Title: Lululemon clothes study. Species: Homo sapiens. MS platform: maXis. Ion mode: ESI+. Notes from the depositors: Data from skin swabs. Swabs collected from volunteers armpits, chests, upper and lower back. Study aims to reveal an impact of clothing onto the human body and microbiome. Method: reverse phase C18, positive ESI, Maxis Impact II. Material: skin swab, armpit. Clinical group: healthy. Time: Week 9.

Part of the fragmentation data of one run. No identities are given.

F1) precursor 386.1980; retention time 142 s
MZ, relative abundance (%)
102.1111, 17.8
123.0760, 17.8
132.0079, 17.8
137.0594, 20.0
197.9147, 21.1
221.0097, 18.3
225.1508, 24.4
227.1296, 20.0
240.1436, 18.3
243.1783, 17.8
248.1145, 21.1
254.1531, 18.3
261.1247, 19.4
301.9095, 20.0
318.1324, 18.9
366.1940, 20.6
368.2113, 18.3
386.2003, 100.0

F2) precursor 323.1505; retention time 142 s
MZ, relative abundance (%)
99.0454, 21.6
116.0670, 24.0
151.0352, 26.4
183.1073, 35.2
193.0893, 19.2
193.1501, 23.2
207.1362, 28.0
209.1013, 21.6
239.0440, 24.0
250.0868, 23.2
282.0697, 21.6
289.1778, 22.4
298.0017, 24.0
301.0830, 20.8
304.2080, 20.8
305.1639, 20.0
312.1226, 40.0
323.1479, 100.0

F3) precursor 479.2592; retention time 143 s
MZ, relative abundance (%)
125.1015, 18.0
194.0730, 18.0
208.0861, 20.2
233.0777, 27.9
237.1096, 25.7
251.1270, 100.0
251.2346, 19.1
252.1278, 28.4
267.1188, 18.6
269.1406, 19.1
274.0734, 18.6
279.1375, 19.1
284.1238, 19.1
291.1183, 21.3
301.1064, 30.1
313.6869, 18.6
316.0297, 19.1
367.2200, 21.3

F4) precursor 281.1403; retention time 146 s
MZ, relative abundance (%)
105.0704, 21.6
121.1068, 25.9
123.0652, 30.2
135.0549, 20.1
139.0510, 19.4
171.1089, 22.3
219.1046, 23.7
221.1137, 23.0
234.1463, 17.3
236.0884, 38.8
241.0128, 31.7
244.1268, 20.9
246.3035, 20.9
247.1512, 20.1
264.1103, 18.7
265.1400, 48.2
279.1179, 16.6
281.1384, 100.0

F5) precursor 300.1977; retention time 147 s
MZ, relative abundance (%)
99.0455, 33.0
101.0954, 32.1
140.1496, 32.1
143.0740, 31.2
153.0539, 42.2
159.0901, 45.9
167.0705, 33.0
183.1480, 38.5
202.1086, 41.3
203.1070, 37.6
216.1226, 71.6
245.0829, 31.2
270.0923, 31.2
272.1581, 31.2
281.1767, 32.1
282.1703, 35.8
285.1288, 47.7
300.1974, 100.0

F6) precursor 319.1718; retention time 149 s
MZ, relative abundance (%)
107.0803, 15.5
109.0657, 13.8
130.0680, 12.1
146.1199, 13.4
157.0985, 12.9
167.1076, 15.5
172.1131, 15.1
180.0269, 11.6
191.0855, 12.5
197.0724, 15.5
216.1460, 11.6
219.1781, 15.9
253.0181, 11.6
260.1860, 16.8
274.1195, 12.9
283.1527, 14.7
283.1862, 12.5
319.1707, 100.0

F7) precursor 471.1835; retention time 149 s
MZ, relative abundance (%)
113.0129, 15.4
127.0378, 17.4
142.0894, 17.9
207.1077, 15.4
210.0992, 14.9
217.1132, 15.9
241.1053, 18.4
243.1815, 15.9
267.1588, 16.9
269.1274, 14.9
271.0945, 15.9
271.1667, 16.4
282.0765, 17.9
283.1534, 17.9
311.1244, 14.9
350.1433, 16.9
469.2498, 27.4
471.1863, 100.0

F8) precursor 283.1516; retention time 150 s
MZ, relative abundance (%)
95.0901, 3.7
101.0253, 4.2
123.0804, 3.9
123.1129, 4.4
145.0649, 4.9
172.0581, 3.9
178.9995, 4.7
197.0276, 4.0
203.1146, 4.5
206.1400, 3.7
207.1038, 5.4
238.1918, 3.9
239.1641, 3.9
265.1443, 20.3
266.1456, 11.2
267.1527, 4.0
281.1325, 5.0
283.1497, 100.0

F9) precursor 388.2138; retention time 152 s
MZ, relative abundance (%)
121.0803, 12.4
123.0473, 12.4
147.1133, 16.2
190.0984, 15.0
207.1004, 12.8
207.1351, 19.2
246.1167, 17.1
249.1617, 13.2
266.1755, 13.7
266.2339, 14.5
297.1393, 13.2
339.1483, 14.1
342.2080, 17.1
354.1642, 13.7
370.2078, 13.2
377.1569, 13.2
386.2082, 17.1
388.2124, 100.0

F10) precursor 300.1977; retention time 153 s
MZ, relative abundance (%)
102.0915, 67.6
123.1164, 31.0
124.1209, 12.3
128.1050, 12.1
145.0984, 7.8
146.0547, 7.8
147.0891, 9.9
157.0841, 8.2
159.0654, 17.5
193.1383, 75.1
202.1062, 60.0
203.1078, 12.5
204.1079, 8.4
216.1237, 69.0
217.1244, 17.5
228.1207, 14.8
298.1988, 8.6
300.1988, 100.0

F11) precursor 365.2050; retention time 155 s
MZ, relative abundance (%)
85.0284, 25.2
115.1127, 24.5
119.0813, 36.1
130.0473, 21.8
149.1346, 20.4
162.0287, 19.7
169.0256, 27.9
192.1521, 21.8
198.0855, 25.9
201.0987, 19.0
202.1025, 20.4
229.1206, 23.1
233.1260, 21.1
243.0229, 19.7
321.1764, 26.5
347.2033, 40.8
357.1497, 30.6
365.2057, 100.0

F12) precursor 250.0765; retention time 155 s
MZ, relative abundance (%)
98.9859, 66.0
105.0722, 60.0
124.0388, 50.0
136.0562, 54.0
139.0787, 80.0
161.0441, 54.0
161.1073, 76.0
167.0636, 74.0
179.0686, 56.0
189.0673, 58.0
195.1367, 70.0
203.0407, 100.0
206.1227, 50.0
223.0630, 68.0
230.1225, 68.0
231.0115, 72.0
233.1351, 62.0
241.0833, 62.0

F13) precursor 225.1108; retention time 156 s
MZ, relative abundance (%)
99.0439, 28.2
122.1016, 28.2
127.0791, 34.5
135.0733, 28.2
143.1073, 27.3
161.1177, 32.7
164.0721, 30.0
167.1042, 29.1
174.0703, 28.2
178.0861, 32.7
178.1029, 38.2
180.1365, 36.4
191.1379, 27.3
206.0887, 30.9
207.1410, 55.5
209.1521, 40.0
223.0991, 30.0
225.1119, 100.0

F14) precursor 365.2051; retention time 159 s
MZ, relative abundance (%)
107.0858, 11.4
139.0482, 11.4
143.1047, 14.2
181.0876, 11.8
182.1542, 11.4
189.1249, 11.4
207.1534, 11.8
234.1255, 100.0
235.1288, 23.6
277.1246, 24.0
280.0797, 12.6
308.2224, 11.4
321.1312, 13.4
332.1723, 13.0
347.1460, 14.2
347.1996, 18.1
363.1989, 29.9
365.2064, 94.9

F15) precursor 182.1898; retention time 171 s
MZ, relative abundance (%)
119.0904, 29.2
119.1252, 14.6
121.0631, 14.6
121.1025, 16.7
125.0594, 26.4
135.1106, 23.6
141.9639, 20.8
147.0799, 29.2
155.0736, 22.2
159.0694, 9.7
165.0896, 22.2
165.1111, 24.3
177.9783, 16.0
182.1878, 100.0

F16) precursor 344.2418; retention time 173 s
MZ, relative abundance (%)
85.0305, 3.5
97.0286, 3.1
99.0433, 3.2
105.0337, 2.8
109.0294, 3.4
145.0533, 6.2
153.0507, 3.0
155.0717, 3.1
163.0796, 3.7
179.0664, 3.5
181.0503, 100.0
182.0529, 11.2
185.1656, 3.4
193.0528, 3.1
199.0628, 13.6
213.1483, 3.9
325.0941, 12.9
344.2434, 7.5

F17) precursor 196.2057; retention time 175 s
MZ, relative abundance (%)
81.0688, 14.9
95.0493, 8.4
96.0850, 9.5
114.1312, 13.4
137.0613, 11.8
139.1093, 7.6
159.0815, 9.5
163.8464, 5.0
165.0211, 8.0
168.0768, 10.3
177.0915, 5.7
178.0947, 6.9
179.0687, 8.8
196.2054, 100.0

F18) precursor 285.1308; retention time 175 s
MZ, relative abundance (%)
99.0474, 11.7
108.0924, 11.7
114.0951, 12.5
123.1170, 20.6
139.0788, 12.5
163.1207, 11.7
190.0901, 11.7
207.1046, 11.7
209.1185, 11.7
214.0662, 12.8
230.0350, 14.0
231.1388, 14.4
233.1201, 18.3
249.1523, 12.5
267.1255, 12.5
269.1350, 12.8
275.1490, 15.2
285.1309, 100.0

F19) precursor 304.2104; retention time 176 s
MZ, relative abundance (%)
111.0042, 17.4
116.0166, 22.8
123.1166, 19.8
133.0946, 19.8
144.0138, 33.5
149.0957, 18.6
162.0207, 100.0
168.0717, 18.6
170.0915, 18.6
187.1391, 18.6
190.1000, 21.0
213.1465, 18.6
221.1133, 18.0
260.1890, 24.5
272.1413, 19.8
275.0764, 18.0
284.1907, 18.6
285.1719, 18.6

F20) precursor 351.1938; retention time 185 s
MZ, relative abundance (%)
81.0717, 49.6
95.0868, 27.2
113.0658, 32.8
162.0196, 35.2
162.9834, 27.2
179.0460, 27.2
209.0898, 29.6
211.0699, 29.6
247.0579, 35.2
253.0528, 28.0
277.0916, 32.8
310.0851, 40.0
333.1293, 41.6
333.1804, 45.6
334.1708, 44.8
335.1671, 31.2
349.1968, 29.6
351.1910, 100.0

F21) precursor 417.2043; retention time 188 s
MZ, relative abundance (%)
167.0702, 9.4
173.0615, 6.5
182.0632, 7.2
200.0388, 6.4
200.0744, 10.3
205.0856, 8.9
217.0867, 8.9
242.0472, 6.7
260.0610, 5.8
269.0866, 7.6
303.1010, 100.0
304.1033, 23.7
315.0867, 15.4
330.1101, 19.1
343.1177, 6.0
383.1501, 17.8
401.1587, 22.7
417.2045, 55.9

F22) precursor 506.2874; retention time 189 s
MZ, relative abundance (%)
99.0416, 4.4
116.0178, 3.8
162.0203, 5.6
163.0818, 5.9
167.1441, 9.0
181.0497, 4.9
183.1345, 4.0
185.1547, 4.5
186.1293, 6.8
186.1465, 5.3
203.1036, 4.3
265.1446, 7.6
267.1577, 5.0
269.1758, 30.3
270.1480, 4.7
289.1605, 8.9
321.1735, 4.1
506.2915, 100.0

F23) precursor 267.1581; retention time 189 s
MZ, relative abundance (%)
99.0368, 16.5
103.0754, 18.9
116.0199, 17.0
121.1046, 26.4
123.0817, 28.8
147.0966, 17.0
175.1136, 16.5
179.1010, 27.8
182.0205, 17.0
185.1207, 16.5
197.1264, 17.9
209.1156, 34.0
210.1209, 15.6
222.1545, 16.0
249.1481, 28.8
250.1546, 19.8
251.1663, 17.5
267.1545, 100.0

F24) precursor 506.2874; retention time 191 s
MZ, relative abundance (%)
85.0322, 29.7
95.0105, 32.2
139.0459, 31.3
163.1538, 27.1
166.1127, 28.0
185.1557, 31.3
241.0650, 28.0
262.0361, 30.5
269.1703, 45.8
274.1623, 28.8
286.1582, 28.0
307.1502, 43.2
317.1848, 33.9
343.1098, 28.8
407.6795, 34.7
427.1305, 33.9
453.2372, 28.0
506.2889, 100.0

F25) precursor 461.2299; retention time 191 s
MZ, relative abundance (%)
91.0576, 13.3
121.1022, 10.6
133.1039, 9.6
151.0401, 9.8
157.0876, 9.6
165.0887, 9.8
173.0339, 10.9
177.0930, 11.9
193.1199, 18.6
211.1331, 26.3
247.1684, 12.2
265.1817, 18.6
299.0511, 10.3
418.2418, 10.1
443.2198, 15.1
444.1986, 10.6
444.2306, 10.6
461.2308, 100.0

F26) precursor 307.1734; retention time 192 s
MZ, relative abundance (%)
95.0514, 8.5
113.0601, 100.0
114.0463, 8.2
121.0388, 7.7
123.0784, 7.7
134.0961, 8.2
139.0484, 16.2
165.0955, 9.1
169.0855, 8.2
175.0742, 8.2
198.1419, 8.0
203.1461, 16.2
224.0967, 8.5
257.1643, 9.1
273.1204, 11.0
289.1835, 9.9
291.1355, 76.7
291.2186, 8.8

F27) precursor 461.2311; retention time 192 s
MZ, relative abundance (%)
108.0450, 20.6
143.1073, 19.0
171.1166, 18.0
180.9661, 19.0
185.0773, 19.6
239.0865, 23.8
275.2023, 19.0
291.0811, 21.2
323.1609, 20.6
399.2398, 17.5
407.2395, 19.0
421.1961, 17.5
427.0116, 22.2
443.2761, 18.0
459.1288, 22.8
459.2246, 25.9
459.2494, 18.0
461.2274, 100.0

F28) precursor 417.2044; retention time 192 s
MZ, relative abundance (%)
147.1207, 21.4
161.1228, 22.6
167.0697, 22.6
169.0674, 23.3
172.1315, 32.7
176.0941, 20.8
185.1342, 20.8
210.0703, 26.4
214.0898, 20.1
237.1145, 20.1
263.0239, 23.9
277.1085, 20.8
303.0992, 35.8
347.1786, 23.9
383.1427, 25.1
389.1221, 27.7
401.1641, 29.6
417.2058, 100.0

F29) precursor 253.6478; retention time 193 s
MZ, relative abundance (%)
99.0803, 78.3
109.0679, 58.7
126.1395, 65.2
135.0803, 100.0
144.0140, 78.3
145.1011, 80.4
162.0215, 91.3
167.1051, 74.0
171.0932, 74.0
172.1053, 100.0
177.0865, 60.9
184.0979, 58.7
207.0562, 58.7
215.1022, 58.7
221.0692, 69.6
234.0883, 82.6
245.1234, 78.3
252.1256, 58.7

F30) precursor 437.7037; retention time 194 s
MZ, relative abundance (%)
115.0759, 19.2
120.0986, 22.6
121.0386, 20.3
135.0757, 19.8
139.0493, 40.1
153.0589, 19.8
180.1313, 19.8
184.0744, 26.0
189.0486, 22.6
221.0782, 24.3
243.1601, 19.8
247.0949, 22.6
255.0647, 28.2
258.0823, 33.3
277.2081, 19.8
435.1925, 100.0
435.2793, 20.9
436.1977, 41.8

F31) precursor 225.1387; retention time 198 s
MZ, relative abundance (%)
86.9862, 76.2
109.0658, 57.1
111.0778, 73.8
127.1105, 52.4
139.0625, 54.8
153.0908, 100.0
162.1178, 61.9
165.1262, 54.8
166.0949, 64.3
167.0588, 57.1
169.0906, 73.8
173.1283, 50.0
189.0156, 66.7
195.1454, 57.1
207.1089, 54.8
208.0718, 54.8
209.0324, 61.9
209.1629, 59.5

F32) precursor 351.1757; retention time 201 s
MZ, relative abundance (%)
109.1011, 20.4
110.1081, 18.3
113.0594, 20.4
122.0201, 16.7
133.0533, 16.7
142.1012, 16.1
162.0162, 19.9
163.0928, 18.3
218.1209, 19.9
257.1592, 22.6
259.0885, 17.2
262.1298, 20.4
285.0174, 17.7
317.2096, 18.3
331.0809, 17.2
333.2026, 32.8
341.1061, 17.2
351.1800, 100.0

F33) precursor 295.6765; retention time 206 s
MZ, relative abundance (%)
99.0805, 25.4
101.0956, 15.3
109.0659, 16.8
116.0163, 17.9
135.1141, 21.6
144.0116, 21.3
144.1361, 15.7
151.1133, 19.0
162.0215, 79.5
167.1440, 20.9
179.0491, 100.0
207.1609, 26.1
209.1162, 20.5
211.0773, 44.4
237.0889, 17.2
253.1433, 20.5
279.1406, 36.6
295.6769, 28.7

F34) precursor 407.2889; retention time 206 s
MZ, relative abundance (%)
97.0677, 6.8
130.0816, 6.8
155.0715, 11.0
173.0808, 8.9
183.0754, 10.3
226.1198, 7.8
239.1385, 8.6
243.1137, 8.0
267.0541, 8.4
279.1992, 9.3
305.1585, 11.8
309.1735, 9.9
322.2182, 10.3
363.3004, 8.9
391.2142, 8.2
393.2161, 9.9
405.1924, 8.6
407.2906, 100.0

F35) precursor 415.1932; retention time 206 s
MZ, relative abundance (%)
99.0448, 9.0
115.0717, 8.2
133.0628, 8.2
161.0345, 8.4
184.0684, 11.2
185.1332, 8.7
203.1435, 8.7
227.0311, 8.2
244.7778, 8.2
248.1229, 14.2
259.1624, 8.4
288.1702, 9.8
295.2174, 10.4
335.2217, 8.4
377.3182, 10.1
396.1862, 8.7
413.1977, 13.4
415.1961, 100.0

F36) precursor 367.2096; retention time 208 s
MZ, relative abundance (%)
85.0617, 14.3
101.0625, 13.4
105.0685, 13.0
112.0856, 18.9
123.0410, 13.0
139.1096, 13.9
145.0653, 19.8
165.0934, 13.9
167.1053, 16.8
177.0936, 14.7
184.0728, 37.0
205.1609, 14.7
261.1446, 18.5
303.0843, 13.0
349.2051, 21.4
365.1299, 20.2
365.1917, 29.0
367.2078, 100.0

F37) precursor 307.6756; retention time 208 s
MZ, relative abundance (%)
96.0911, 87.0
121.1047, 95.7
147.0750, 76.1
149.0596, 67.4
153.0541, 82.6
160.0832, 80.5
170.1231, 76.1
179.0477, 100.0
186.1302, 71.7
187.0633, 87.0
199.0796, 97.8
207.1379, 67.4
211.1398, 78.3
215.1082, 91.3
220.1052, 71.7
225.0819, 87.0
289.1597, 73.9
291.2683, 84.8

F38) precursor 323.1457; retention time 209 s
MZ, relative abundance (%)
87.9998, 16.1
97.0678, 14.4
129.0528, 16.1
141.0756, 18.9
162.1004, 17.8
183.1133, 17.8
193.1120, 15.6
197.0646, 21.1
199.1640, 18.9
201.1362, 17.8
224.1479, 17.2
225.1156, 24.4
276.1683, 15.0
276.2246, 16.1
305.1510, 20.6
306.2338, 19.4
307.1895, 22.8
323.1490, 100.0

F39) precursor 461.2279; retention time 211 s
MZ, relative abundance (%)
88.0408, 5.3
133.0685, 5.2
153.0935, 5.3
159.0443, 5.6
163.0804, 5.2
201.0551, 18.9
202.0679, 6.6
221.1435, 5.2
233.1146, 5.3
237.1116, 7.2
249.1655, 5.3
281.1568, 6.5
285.2063, 5.9
286.1472, 6.1
299.1241, 5.8
425.2197, 5.8
459.2201, 100.0
461.2306, 36.2

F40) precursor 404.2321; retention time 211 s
MZ, relative abundance (%)
97.0638, 11.6
125.0906, 11.2
141.0707, 14.6
152.0579, 12.3
181.0306, 11.6
189.1418, 13.8
194.0955, 13.1
205.1210, 21.6
217.1606, 20.9
237.1118, 11.2
270.1732, 11.6
287.1468, 16.0
307.1578, 13.4
323.1827, 12.3
361.1782, 27.2
362.1891, 11.6
402.2396, 13.4
404.2358, 100.0

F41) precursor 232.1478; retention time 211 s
MZ, relative abundance (%)
86.9901, 13.9
95.0923, 19.9
106.9940, 19.2
117.0713, 23.8
123.0796, 26.5
151.0752, 47.0
152.0849, 19.2
169.0857, 30.5
169.1194, 16.6
181.0922, 18.5
187.1287, 23.8
197.0828, 17.9
197.1165, 37.7
209.1306, 18.5
215.1274, 100.0
216.1054, 14.6
217.1102, 23.8
217.1371, 24.5

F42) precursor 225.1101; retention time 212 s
MZ, relative abundance (%)
93.0851, 22.2
111.0421, 22.2
111.0799, 28.7
127.0729, 19.4
137.0954, 25.9
147.0796, 26.9
149.0983, 26.9
151.1137, 20.4
163.0725, 34.3
178.1241, 24.1
185.0393, 31.5
191.0773, 23.1
205.0579, 28.7
207.1134, 25.9
209.1158, 25.9
209.1564, 50.0
221.0661, 20.4
225.1133, 100.0

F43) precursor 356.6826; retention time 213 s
MZ, relative abundance (%)
97.0117, 9.0
104.1073, 45.0
105.1098, 7.9
162.0230, 8.1
184.0731, 100.0
185.0777, 12.3
192.1415, 9.4
208.0992, 9.4
238.1231, 9.0
248.1176, 11.1
254.2127, 7.9
258.1079, 25.4
258.1472, 8.2
300.1366, 10.4
312.1660, 6.8
313.1785, 6.4
355.1800, 7.1
356.6850, 20.6

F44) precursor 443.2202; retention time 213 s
MZ, relative abundance (%)
123.0228, 5.2
151.0739, 7.5
168.1097, 6.7
189.0333, 17.6
190.0328, 5.2
193.0508, 7.6
219.1753, 5.5
226.0945, 14.1
236.0700, 5.3
247.0875, 6.9
300.2892, 5.7
329.0696, 8.8
329.0837, 6.7
329.1176, 100.0
330.1200, 14.4
441.2090, 13.0
441.2404, 5.5
443.2252, 81.4

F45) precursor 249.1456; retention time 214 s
MZ, relative abundance (%)
101.0554, 12.5
111.0820, 14.2
113.0214, 12.5
125.0793, 13.6
129.0526, 13.1
133.1063, 12.5
135.0827, 14.8
141.0872, 15.9
160.1183, 19.9
172.1185, 3.4
185.1207, 12.5
189.1772, 14.8
191.0417, 9.1
191.0940, 11.9
205.0580, 15.3
206.1003, 11.4
249.1450, 100.0

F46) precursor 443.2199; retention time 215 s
MZ, relative abundance (%)
103.0766, 27.8
129.0930, 9.9
147.1038, 13.6
162.0247, 10.1
167.0518, 7.6
168.1035, 9.1
179.0482, 8.6
189.0361, 11.6
208.0761, 9.8
226.0919, 16.9
329.1178, 100.0
330.1201, 19.3
331.1332, 82.4
332.1357, 14.2
425.2800, 9.8
427.2267, 8.9
441.2091, 11.7
443.2215, 64.4

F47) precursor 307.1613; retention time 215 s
MZ, relative abundance (%)
99.0178, 17.7
102.0910, 18.2
109.1012, 20.7
116.0263, 15.7
123.1203, 23.7
138.0226, 26.3
157.0986, 20.2
162.0202, 39.9
179.0491, 17.2
193.0729, 17.2
243.0885, 15.1
253.1481, 17.7
261.0606, 15.1
271.1570, 24.7
276.1446, 17.2
286.1484, 17.2
296.1622, 16.7
307.1629, 100.0

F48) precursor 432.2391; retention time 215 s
MZ, relative abundance (%)
111.0463, 19.1
116.0692, 15.2
122.0268, 17.0
163.1082, 15.6
173.1095, 16.5
175.0728, 16.5
223.1051, 16.5
239.0997, 19.6
265.1112, 16.1
282.1603, 17.0
293.1301, 15.6
293.2164, 16.1
302.1392, 34.4
318.1434, 17.4
375.2175, 15.6
375.6832, 17.0
403.2448, 16.5
432.2436, 100.0

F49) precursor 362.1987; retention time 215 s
MZ, relative abundance (%)
95.0863, 37.8
102.0629, 38.9
109.0629, 40.0
125.1327, 37.8
153.0564, 37.8
162.0221, 94.4
167.0732, 55.5
181.0493, 93.3
183.1426, 40.0
207.1766, 46.7
234.1036, 40.0
241.1684, 41.1
288.1461, 42.2
289.2052, 48.9
325.1939, 45.6
344.1586, 40.0
344.1881, 38.9
346.2041, 100.0

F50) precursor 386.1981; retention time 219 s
MZ, relative abundance (%)
122.0294, 21.7
131.0886, 16.6
132.0108, 21.7
133.0981, 16.2
149.0973, 30.6
202.1100, 16.6
209.1594, 16.2
231.0699, 28.5
233.0812, 21.7
242.1490, 22.1
265.1866, 18.3
267.1954, 19.6
272.0950, 100.0
274.1112, 54.5
368.2745, 16.2
370.2076, 29.8
380.2950, 15.7
386.1994, 55.8

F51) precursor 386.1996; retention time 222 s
MZ, relative abundance (%)
117.0907, 41.3
132.0113, 12.1
149.0955, 12.6
167.0700, 12.4
175.1339, 14.4
176.1416, 11.6
189.1291, 14.9
195.0647, 13.4
207.1408, 17.6
225.1233, 14.1
247.1704, 21.3
265.1808, 56.4
272.0940, 35.9
274.1113, 27.7
306.0797, 10.9
323.1607, 11.6
367.2726, 22.3
386.2010, 100.0

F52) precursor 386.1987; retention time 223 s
MZ, relative abundance (%)
97.0623, 28.4
105.0743, 22.5
117.0911, 26.0
159.1166, 39.1
165.0543, 26.6
165.1259, 21.9
166.1563, 21.3
175.1350, 42.0
199.1296, 21.3
203.1088, 21.3
207.1370, 32.5
247.1683, 33.7
265.1803, 52.1
306.0803, 41.4
337.1043, 24.9
367.2682, 45.0
368.2721, 38.5
386.2018, 100.0

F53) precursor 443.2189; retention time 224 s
MZ, relative abundance (%)
97.0714, 30.4
103.0764, 41.6
144.0114, 28.0
147.0842, 28.8
169.0956, 31.2
179.0474, 44.8
179.1060, 28.0
185.0851, 35.2
195.0907, 28.8
243.1720, 33.6
249.1490, 44.8
265.1837, 58.4
270.1278, 37.6
338.0928, 28.0
428.2192, 28.0
441.2075, 28.8
441.2542, 30.4
443.2220, 100.0

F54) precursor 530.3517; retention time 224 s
MZ, relative abundance (%)
89.0619, 11.2
93.0710, 6.1
103.0745, 14.1
129.0930, 13.0
147.0997, 13.6
173.1165, 8.1
207.1447, 8.6
229.1237, 6.6
253.1730, 8.2
268.1675, 7.4
282.1297, 5.9
284.1134, 6.1
291.1366, 8.6
475.1389, 5.9
494.2760, 6.1
514.3367, 7.2
527.2704, 10.0
530.3521, 100.0

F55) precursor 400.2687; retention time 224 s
MZ, relative abundance (%)
97.1047, 4.6
126.0989, 4.4
153.1250, 4.4
162.1123, 5.8
179.1447, 5.3
197.1615, 6.9
209.0809, 4.3
217.0865, 6.4
239.1207, 4.9
245.0667, 4.3
257.1556, 4.2
274.1223, 4.2
301.0653, 4.2
347.1753, 6.4
349.1940, 6.5
350.1986, 4.7
394.1025, 4.3
400.2684, 100.0

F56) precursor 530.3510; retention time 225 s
MZ, relative abundance (%)
99.0750, 15.4
103.0726, 25.0
103.0913, 15.4
133.0985, 15.4
167.1449, 15.9
173.0939, 15.4
177.1092, 15.9
184.0735, 28.9
192.0748, 16.3
234.0969, 19.2
251.1338, 21.2
302.1236, 18.8
307.1588, 15.4
356.1906, 15.4
427.2369, 15.9
436.2991, 18.3
515.3265, 15.9
530.3555, 100.0

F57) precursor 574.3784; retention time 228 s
MZ, relative abundance (%)
103.0629, 14.0
103.0748, 33.5
179.0452, 26.5
180.0512, 14.0
184.0724, 32.1
225.1533, 16.7
241.1273, 14.4
255.0880, 14.4
274.1331, 14.4
319.2031, 14.9
368.6760, 16.3
423.2015, 14.4
437.2411, 14.9
528.2151, 15.3
533.2020, 15.8
549.1849, 17.2
555.2828, 14.4
574.3815, 100.0

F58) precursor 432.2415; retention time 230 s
MZ, relative abundance (%)
117.0688, 11.9
119.0835, 12.2
168.0562, 10.4
177.1280, 15.5
179.1060, 13.2
208.1360, 9.6
209.1127, 12.2
213.1102, 10.6
247.1990, 10.1
248.2132, 10.9
275.2010, 11.9
282.1298, 9.6
293.2138, 19.7
294.2108, 11.1
311.2180, 23.8
326.0990, 9.8
417.0613, 10.6
432.2412, 100.0

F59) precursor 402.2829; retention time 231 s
MZ, relative abundance (%)
85.0286, 21.8
103.0813, 19.9
151.0988, 19.9
162.0098, 23.7
187.0982, 21.8
189.1112, 32.1
202.0771, 20.5
205.1575, 26.3
226.1812, 37.8
245.1885, 20.5
264.1648, 21.2
277.0881, 30.1
312.9252, 28.9
385.2052, 20.5
385.2486, 26.9
400.1987, 23.7
400.2874, 23.7
402.2878, 100.0

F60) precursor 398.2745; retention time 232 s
MZ, relative abundance (%)
88.1022, 7.5
103.0764, 37.3
114.0631, 8.5
147.1020, 16.0
162.0262, 8.0
173.1307, 9.2
233.1187, 10.3
233.9630, 11.5
235.1525, 7.7
236.1062, 7.5
286.1086, 10.1
297.1958, 9.9
332.0814, 7.7
357.6844, 8.0
360.0233, 9.9
378.2383, 8.5
381.2448, 9.4
398.2729, 100.0

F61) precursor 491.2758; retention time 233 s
MZ, relative abundance (%)
99.0834, 13.5
161.1315, 16.8
166.1767, 13.8
179.0523, 21.9
179.1430, 13.8
189.0590, 17.5
195.0441, 41.7
207.1044, 14.1
253.2166, 21.9
277.2174, 15.1
295.2301, 27.3
306.2371, 15.8
313.2371, 30.6
314.2423, 18.5
341.7827, 31.6
358.0723, 14.8
489.2542, 20.5
491.2774, 100.0

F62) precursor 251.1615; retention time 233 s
MZ, relative abundance (%)
95.0861, 15.8
99.0552, 19.3
119.0809, 18.1
142.0939, 14.6
143.0808, 15.8
146.0980, 17.0
169.1317, 17.0
175.1008, 18.1
179.0712, 16.4
184.0748, 21.1
198.9946, 14.6
210.0929, 15.8
216.9779, 18.1
233.1168, 15.2
234.0360, 14.6
240.1010, 18.1
245.7718, 18.1
251.1601, 100.0

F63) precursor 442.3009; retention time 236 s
MZ, relative abundance (%)
103.0768, 43.8
104.1069, 14.1
116.0197, 18.5
129.0478, 12.7
149.0965, 30.1
150.0943, 14.5
151.1109, 15.6
162.0668, 15.2
179.0447, 21.7
231.1761, 17.0
249.1868, 20.3
267.1971, 32.6
329.0834, 15.2
329.1195, 43.5
385.2537, 14.1
427.1342, 13.4
428.2143, 17.7
442.3015, 100.0

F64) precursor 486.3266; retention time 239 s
MZ, relative abundance (%)
89.0602, 6.3
91.0537, 6.8
103.0752, 24.9
104.1131, 6.8
133.0856, 6.3
136.9243, 7.6
147.0482, 6.5
147.0974, 9.4
177.1130, 9.6
183.1021, 9.0
229.0969, 9.0
261.1797, 8.3
309.1956, 8.1
317.2276, 7.0
319.1210, 6.8
321.2091, 8.5
383.1699, 7.9
486.3258, 100.0

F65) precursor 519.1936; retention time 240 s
MZ, relative abundance (%)
105.0744, 5.9
131.1011, 4.2
179.0582, 4.8
204.1377, 4.4
207.1334, 4.6
209.1158, 5.7
211.1597, 4.5
257.0858, 4.9
391.1515, 7.0
465.2291, 5.9
465.2892, 4.4
475.2000, 7.2
477.1296, 4.5
481.2857, 6.0
501.3161, 5.5
503.3051, 4.5
517.2979, 11.7
519.1944, 100.0

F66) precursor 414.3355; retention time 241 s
MZ, relative abundance (%)
99.0811, 13.2
121.0847, 13.6
125.0235, 13.6
132.0903, 14.3
136.1191, 15.1
142.9361, 14.3
153.1277, 14.7
167.0664, 19.6
173.1320, 19.3
197.1339, 15.1
275.1995, 19.6
293.2095, 19.6
300.1263, 41.1
302.1429, 13.6
378.2113, 14.3
390.1281, 17.0
412.2681, 40.4
414.3365, 100.0

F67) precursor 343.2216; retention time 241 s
MZ, relative abundance (%)
85.0267, 56.0
93.0678, 61.3
99.0806, 76.0
104.1117, 94.7
129.0653, 73.3
137.1342, 81.3
139.0694, 53.3
147.0762, 100.0
151.1242, 53.3
151.1512, 57.3
184.0773, 69.3
190.1232, 52.0
197.1520, 86.7
206.1029, 50.7
210.1249, 53.3
249.2027, 50.7
252.1381, 52.0
263.1658, 57.3

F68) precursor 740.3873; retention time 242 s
MZ, relative abundance (%)
104.1042, 21.9
105.1179, 12.9
137.0617, 12.9
137.1060, 16.8
176.0886, 12.2
184.0743, 49.5
209.0754, 13.6
255.2057, 16.1
259.0596, 12.2
271.2061, 44.4
272.2078, 33.0
315.2613, 15.8
370.6866, 22.9
379.2864, 21.5
419.2787, 12.9
530.1841, 12.5
738.3743, 15.1
740.3915, 100.0

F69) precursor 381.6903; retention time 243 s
MZ, relative abundance (%)
97.0612, 7.9
104.1070, 43.2
117.0706, 13.5
121.1002, 12.4
135.1235, 8.8
162.0201, 9.4
171.1131, 11.5
179.0488, 9.0
181.0330, 7.9
184.0723, 100.0
187.1066, 8.3
213.1244, 10.3
258.1085, 28.4
259.1122, 9.4
293.1718, 11.1
295.1485, 7.9
327.2386, 7.9
381.6952, 30.3

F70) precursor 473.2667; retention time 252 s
MZ, relative abundance (%)
95.0857, 20.6
102.0917, 14.0
151.1367, 8.8
161.1340, 12.3
162.0186, 29.4
169.1250, 9.1
179.0489, 100.0
179.1440, 29.2
181.1268, 10.5
215.0631, 8.8
223.1348, 11.0
257.2264, 9.1
279.2330, 19.6
295.2280, 15.0
301.1686, 11.0
459.2531, 16.4
471.3063, 12.5
473.2712, 43.9

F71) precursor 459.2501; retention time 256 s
MZ, relative abundance (%)
85.0249, 19.6
151.0354, 21.5
162.0341, 26.4
165.1313, 21.5
168.1003, 21.5
191.1049, 28.8
207.1794, 20.3
217.1956, 27.0
263.2015, 21.5
276.1346, 25.8
281.2144, 21.5
349.1678, 20.3
353.1797, 22.1
441.2517, 21.5
456.2300, 32.5
457.2237, 65.0
457.2758, 20.9
459.2515, 100.0

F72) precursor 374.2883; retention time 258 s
MZ, relative abundance (%)
85.0376, 9.5
95.0765, 7.8
95.0920, 10.1
107.0905, 8.7
131.1192, 8.7
144.1046, 7.8
175.1147, 8.4
200.0918, 9.0
200.1521, 9.0
213.1872, 16.2
215.1456, 11.2
217.1424, 8.4
219.0599, 9.2
227.1422, 8.4
298.2112, 8.1
309.2266, 8.4
357.1311, 12.3
374.2886, 100.0

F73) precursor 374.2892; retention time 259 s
MZ, relative abundance (%)
85.0285, 30.1
139.0750, 22.6
187.1309, 24.8
200.1680, 27.1
211.0698, 26.3
213.0709, 23.3
214.1857, 26.3
217.1483, 22.6
226.1013, 27.1
229.1418, 23.3
247.1132, 22.6
295.2299, 24.8
308.6771, 25.6
319.2309, 22.6
341.2457, 25.6
359.2028, 24.1
372.2703, 48.9
374.2853, 100.0

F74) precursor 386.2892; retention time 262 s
MZ, relative abundance (%)
85.0295, 9.0
101.0593, 4.4
111.1133, 3.7
123.1191, 5.8
144.0965, 5.1
157.0510, 4.5
161.1378, 3.8
203.0749, 5.1
207.1777, 4.4
221.1222, 4.2
225.1855, 3.9
243.1878, 4.1
256.2401, 3.7
297.0673, 3.7
337.1708, 3.7
367.2574, 6.0
384.2676, 8.4
386.2913, 100.0
